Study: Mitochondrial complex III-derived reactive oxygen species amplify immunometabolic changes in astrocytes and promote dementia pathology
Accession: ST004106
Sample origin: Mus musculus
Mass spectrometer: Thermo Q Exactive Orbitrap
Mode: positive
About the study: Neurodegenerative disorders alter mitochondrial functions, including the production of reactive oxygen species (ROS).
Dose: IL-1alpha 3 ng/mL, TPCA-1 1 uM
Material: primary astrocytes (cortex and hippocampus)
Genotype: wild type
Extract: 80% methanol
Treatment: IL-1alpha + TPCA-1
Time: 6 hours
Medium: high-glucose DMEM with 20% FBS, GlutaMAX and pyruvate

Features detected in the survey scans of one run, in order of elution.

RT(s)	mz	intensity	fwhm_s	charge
884	189.134	6.5e4	23	-
884	365.048	6.3e4	13	-
884	207.081	4.8e4	32	-
886	264.053	7.2e4	17	-
887	697.986	3.5e4	14	-
888	362.984	4.9e4	39	-
888	210.060	3.6e4	14	-
889	252.163	8.4e4	26	-
889	375.988	5.7e4	19	-
889	230.990	4.4e4	13	-
889	315.066	3.1e4	15	-
889	505.007	3.0e4	12	-
891	297.056	3.5e5	17	1
891	275.024	2.2e5	17	1
891	354.006	2.1e5	19	1
891	410.957	1.4e5	17	1
891	432.939	1.0e5	18	-
891	297.006	8.2e4	19	-
891	322.992	5.1e4	31	-
891	508.934	4.9e4	17	-
891	530.916	4.3e4	18	-
891	274.040	4.0e4	19	-
891	407.030	3.9e4	13	-
891	411.123	3.4e4	13	-
891	406.145	3.0e4	14	-
892	334.962	3.5e4	24	-
892	161.121	3.5e4	9	-
893	236.998	2.3e5	21	1
893	256.029	8.8e4	18	-
895	357.933	1.5e5	49	-
895	163.107	5.7e4	22	-
896	714.808	4.8e4	52	-
897	414.883	1.2e5	44	-
897	857.368	5.1e4	5	-
897	714.891	4.4e4	41	-
898	181.028	8.9e4	35	-
898	436.866	7.4e4	36	-
900	714.641	4.9e4	66	-
900	222.055	4.3e4	40	-
901	779.608	4.9e4	58	-
901	281.074	3.1e4	16	-
902	183.110	3.3e5	19	1
902	300.891	6.2e4	44	-
902	306.075	5.4e4	26	-
902	714.474	3.6e4	27	-
904	779.699	4.7e4	41	-
904	261.120	3.2e4	55	-
905	161.121	7.3e4	19	-
905	162.125	6.5e4	23	-
906	300.983	1.4e5	58	1
906	240.924	1.2e5	43	-
906	401.045	3.2e4	14	-
908	380.857	7.5e4	37	-
908	161.135	6.7e4	21	-
908	779.517	5.4e4	40	-
908	460.836	4.6e4	45	-
909	183.974	1.3e5	55	-
909	340.062	1.2e5	38	1
909	379.915	9.7e4	44	-
909	164.930	9.0e4	48	-
909	458.847	5.6e4	36	-
909	322.965	5.4e4	41	-
909	220.925	4.4e4	44	-
909	218.149	3.7e4	18	-
909	284.959	3.1e4	39	-
910	262.906	1.4e5	41	-
910	243.983	8.2e4	44	-
910	355.944	3.1e4	46	-
911	446.083	5.5e4	13	-
911	456.966	5.2e4	16	-
911	331.944	3.6e4	54	-
913	424.101	3.0e5	14	1
913	434.984	1.6e5	17	-
913	452.011	7.2e4	16	-
913	118.082	5.3e4	105	-
913	281.938	3.0e4	36	-
915	412.894	4.6e4	50	-
917	240.011	5.8e4	68	-
918	372.034	1.4e5	17	-
918	487.212	5.1e4	22	-
918	857.469	3.4e4	13	-
919	488.094	3.8e5	15	1
919	779.426	4.4e4	32	-
921	510.076	5.1e4	14	-
921	207.081	4.0e4	18	-
921	586.057	3.5e4	13	-
922	266.966	3.5e4	58	-
923	643.942	2.2e5	18	1
923	741.919	1.0e5	15	1
923	714.725	4.7e4	32	-
924	586.992	1.6e5	19	1
924	545.979	1.3e5	15	-
924	562.993	1.3e5	19	-
924	581.003	1.0e5	17	1
924	665.924	7.9e4	15	1
924	763.901	6.5e4	15	-
924	585.958	5.3e4	15	-
926	563.976	3.5e5	18	1
926	247.093	1.1e5	104	-
926	567.961	3.6e4	17	-
926	128.953	2.9e4	44	-
927	545.965	1.1e5	19	1
927	326.163	4.6e4	24	-
927	779.790	3.4e4	9	-
928	347.141	6.1e4	23	-
928	152.056	2.9e4	22	-
928	262.050	2.9e4	35	-
930	264.053	8.2e4	13	-
931	105.074	5.8e4	191	-
932	325.160	3.4e5	26	-
933	341.002	1.7e5	19	-
933	358.029	6.9e4	15	-
933	692.070	5.1e4	25	-
935	670.102	1.1e5	19	1
935	189.134	8.8e4	22	-
935	790.048	4.7e4	27	-
935	174.123	4.0e4	18	-
935	888.023	3.2e4	12	-
938	104.082	5.8e4	51	-
940	120.102	6.6e4	284	-
940	118.082	4.9e4	113	-
940	130.105	4.6e4	8	-
940	161.117	4.2e4	243	-
941	125.107	4.9e4	355	-
941	487.108	4.3e4	29	-
941	140.082	3.4e4	62	-
941	185.068	3.3e4	28	-
942	147.103	1.6e5	18	-
942	130.080	1.1e5	13	-
942	130.092	8.6e4	15	-
942	130.079	3.5e4	23	-
942	136.112	3.5e4	311	-
942	391.194	3.0e4	19	-
942	131.092	2.9e4	11	-
944	229.103	2.8e5	30	-
944	89.107	2.6e5	33	-
944	315.187	1.4e5	18	1
944	327.079	1.1e5	32	-
944	581.040	1.1e5	14	-
944	147.102	7.8e4	16	-
944	147.125	6.7e4	18	-
944	147.065	5.5e4	13	-
944	535.111	5.1e4	21	-
944	413.176	4.1e4	21	-
944	446.996	3.8e4	33	-
944	489.171	3.4e4	24	-
945	727.145	3.9e5	14	1
945	293.217	3.7e5	16	1
945	405.008	3.5e5	16	-
945	191.076	3.1e5	28	-
945	413.163	2.0e5	21	1
945	749.127	1.7e5	14	-
945	267.071	1.3e5	33	-
945	513.128	9.6e4	21	-
945	291.112	7.4e4	23	-
945	399.143	6.5e4	25	-
945	340.189	6.3e4	19	-
945	225.089	4.8e4	11	-
945	533.121	4.4e4	23	-
945	170.117	2.9e4	173	-
946	267.058	1.6e5	36	-
946	603.023	1.0e5	19	-
946	101.107	7.9e4	19	-
946	275.207	6.7e4	20	-
946	102.091	6.3e4	69	-
946	158.165	6.1e4	79	-
946	131.083	5.5e4	14	-
946	308.217	5.2e4	24	-
946	415.151	4.1e4	20	-
946	154.049	3.6e4	80	-
946	561.257	3.3e4	6	-
946	144.138	3.1e4	146	-
947	74.023	5.4e4	27	-
947	186.185	5.4e4	354	-
947	119.083	3.8e4	305	-
947	202.122	3.7e4	223	-
949	422.035	1.9e5	15	-
949	387.029	1.5e5	36	-
949	72.081	1.3e5	30	-
949	146.165	9.1e4	32	-
949	511.138	8.8e4	20	-
949	873.249	7.7e4	14	1
949	112.075	7.1e4	27	-
949	315.199	4.6e4	13	-
949	337.169	4.2e4	24	-
949	406.012	4.1e4	16	-
949	625.003	4.0e4	20	-
949	750.129	3.9e4	16	-
949	952.632	3.4e4	13	-
950	289.053	2.0e5	33	-
950	365.035	1.3e5	34	-
950	130.082	9.0e4	16	-
950	128.107	5.9e4	316	-
950	329.068	5.3e4	33	-
950	511.154	5.2e4	24	-
950	461.022	3.8e4	36	-
950	409.011	3.5e4	32	-
950	241.227	3.3e4	261	-
951	435.145	5.5e4	21	-
951	231.100	3.7e4	30	-
951	150.058	3.3e4	73	-
951	230.104	2.9e4	16	-
954	251.085	7.7e4	34	-
954	425.014	7.6e4	33	-
954	124.076	4.3e4	354	-
954	345.048	3.7e4	30	-
954	363.046	3.6e4	38	-
954	266.966	3.4e4	102	-
955	465.000	4.0e4	36	-
955	136.021	3.0e4	255	-
956	107.070	2.2e5	420	-
956	250.037	1.6e5	19	-
956	463.012	1.2e5	37	-
956	483.002	5.2e4	41	-
956	172.152	4.5e4	337	-
956	268.060	3.0e4	18	-
957	387.017	8.6e4	37	-
957	289.040	7.4e4	37	-
957	486.982	4.8e4	17	-
957	118.083	4.2e4	15	-
959	484.994	6.0e4	39	-
959	278.909	3.2e4	36	-
960	504.982	3.8e4	42	-
961	311.035	4.4e4	33	-
963	158.092	3.9e5	9	-
963	70.065	9.0e4	9	-
964	88.076	8.1e4	377	-
964	122.060	4.0e4	256	-
964	178.122	3.9e4	303	-
964	236.998	2.9e4	105	-
965	181.162	7.1e4	357	-
965	154.086	3.0e4	260	-
965	109.076	3.0e4	166	-
966	118.082	5.0e4	48	-
966	125.090	2.9e4	17	-
968	175.097	5.0e4	32	-
968	175.101	4.6e4	32	-
968	175.140	4.1e4	25	-
968	168.123	3.2e4	256	-
969	175.107	1.6e5	22	-
969	175.133	9.3e4	25	-
969	902.109	6.2e4	14	-
969	127.086	6.0e4	361	-
969	147.055	3.0e4	284	-
970	116.143	4.7e4	323	-
970	259.190	4.5e4	350	-
970	138.091	4.2e4	322	-
970	164.070	3.1e4	18	-
970	239.027	2.9e4	24	-
971	100.075	1.9e5	393	-
971	213.142	6.0e4	357	-
971	203.183	4.4e4	352	-
971	511.010	3.6e4	30	-
971	167.055	3.2e4	110	-
971	165.137	3.2e4	162	-
973	184.045	8.3e4	179	-
973	298.135	4.7e4	27	-
973	172.116	3.8e4	295	-
973	172.133	3.4e4	75	-
973	150.055	3.1e4	211	-
973	126.091	3.0e4	306	-
974	386.206	1.6e5	25	-
974	70.065	1.5e5	14	-
974	149.023	4.6e4	83	-
974	195.122	4.4e4	13	-
974	447.207	3.0e4	11	-
974	126.127	2.9e4	95	-
974	493.006	2.9e4	25	-
975	213.074	7.6e4	22	-
975	491.018	6.7e4	25	-
975	179.089	5.0e4	16	-
975	207.081	4.6e4	72	-
975	357.074	4.1e4	24	-
975	180.074	4.0e4	20	-
975	491.171	4.0e4	14	-
975	171.095	3.7e4	341	-
975	152.081	3.6e4	261	-
975	138.066	3.4e4	258	-
975	292.197	3.4e4	9	-
976	349.230	3.0e5	15	1
976	371.211	1.5e5	15	-
976	175.136	9.1e4	25	-
976	415.035	8.6e4	25	-
976	469.190	6.6e4	16	-
976	253.096	5.7e4	30	-
976	187.037	5.4e4	101	-
976	373.054	5.2e4	24	-
976	567.165	3.5e4	11	-
976	319.118	3.2e4	16	-
978	219.082	2.2e5	23	-
978	257.109	1.2e5	25	-
978	336.091	8.2e4	25	-
978	469.175	4.3e4	9	-
978	176.139	4.2e4	62	-
978	185.059	3.7e4	104	-
978	453.021	3.6e4	25	-
978	131.129	3.5e4	32	-
978	87.078	3.3e4	23	-
978	534.981	3.2e4	27	-
978	73.063	3.0e4	27	-
979	175.129	3.1e5	24	-
979	317.059	2.1e5	25	-
979	355.085	1.0e5	27	-
979	279.091	9.4e4	25	-
979	317.046	9.2e4	25	1
979	415.023	8.3e4	24	-
979	157.108	8.1e4	27	-
979	512.999	7.0e4	24	-
979	295.065	6.6e4	24	-
979	826.850	5.2e4	10	-
979	114.102	4.9e4	28	-
979	339.041	3.7e4	18	-
979	100.112	2.9e4	109	-
980	70.065	1.4e5	11	-
980	177.119	8.1e4	29	-
980	437.018	4.5e4	24	-
980	142.035	4.4e4	214	-
980	117.074	4.1e4	33	-
980	514.988	3.6e4	25	-
980	157.097	3.4e4	142	-
980	188.128	3.1e4	24	-
980	198.098	3.0e4	13	-
981	393.041	1.3e5	28	-
981	215.157	4.1e4	350	-
981	902.202	3.9e4	24	-
981	195.122	3.9e4	8	-
983	175.138	6.8e4	22	-
983	175.089	5.8e4	15	-
983	296.081	3.3e4	25	-
984	118.082	5.0e4	15	-
984	149.059	3.3e4	56	-
985	210.100	4.9e4	88	-
985	156.102	3.1e4	85	-
985	185.050	2.9e4	82	-
985	129.054	2.9e4	72	-
987	172.169	3.6e4	329	-
988	122.096	1.0e5	368	-
988	204.044	7.2e4	143	-
988	155.081	4.1e4	190	-
990	102.128	1.5e5	386	-
992	118.082	4.7e4	31	-
992	460.835	3.7e4	72	-
993	357.933	7.8e4	80	-
993	380.857	5.0e4	72	-
993	360.883	2.9e4	70	-
994	414.884	5.1e4	77	-
996	244.033	4.4e4	80	-
998	285.009	3.2e4	88	-
1000	436.866	3.8e4	63	-
1003	228.063	3.7e4	80	-
1006	337.933	4.6e4	96	-
1007	300.983	1.2e5	97	-
1010	385.072	4.7e4	17	-
1010	902.017	4.2e4	17	-
1011	304.066	1.5e5	16	-
1011	286.055	3.9e4	14	-
1011	94.045	3.5e4	97	-
1011	212.055	2.9e4	10	-
1013	665.127	5.9e4	10	-
1013	464.003	4.3e4	17	-
1013	195.122	4.0e4	68	-
1013	555.145	3.2e4	13	-
1013	194.044	3.1e4	13	-
1014	366.040	1.3e5	17	-
1014	360.032	1.3e5	13	1
1014	464.017	1.0e5	16	-
1014	442.022	5.0e4	17	-
1014	276.071	4.4e4	14	-
1014	561.980	4.0e4	13	-
1020	130.050	2.4e5	110	-
1022	158.922	6.3e4	80	-
1024	427.931	2.9e4	67	-
1027	240.924	8.9e4	75	-
1027	281.938	3.2e4	42	-
1028	379.915	7.2e4	75	-
1028	341.959	3.5e4	71	-
1034	202.056	3.8e4	80	-
1036	346.981	4.7e4	71	-
1036	394.883	4.0e4	75	-
1038	216.011	2.8e4	62	-
1039	524.117	7.7e4	15	1
1039	293.988	5.5e4	68	-
1040	262.906	1.7e5	75	-
1040	203.060	1.4e5	141	-
1040	456.857	5.9e4	68	-
1042	227.060	3.5e5	167	-
1042	234.076	1.5e5	172	-
1042	275.978	8.7e4	73	-
1042	351.937	4.7e4	63	-
1042	340.883	3.4e4	70	-
1042	401.897	3.0e4	66	-
1043	203.006	1.0e5	101	-
1043	458.847	6.0e4	70	-
1043	299.978	3.7e4	83	-
1043	353.925	3.0e4	71	-
1044	298.944	7.5e4	62	-
1047	118.082	6.0e4	60	-
1047	163.125	3.1e4	8	-
1048	261.120	4.4e4	55	-
1048	140.070	3.0e4	77	-
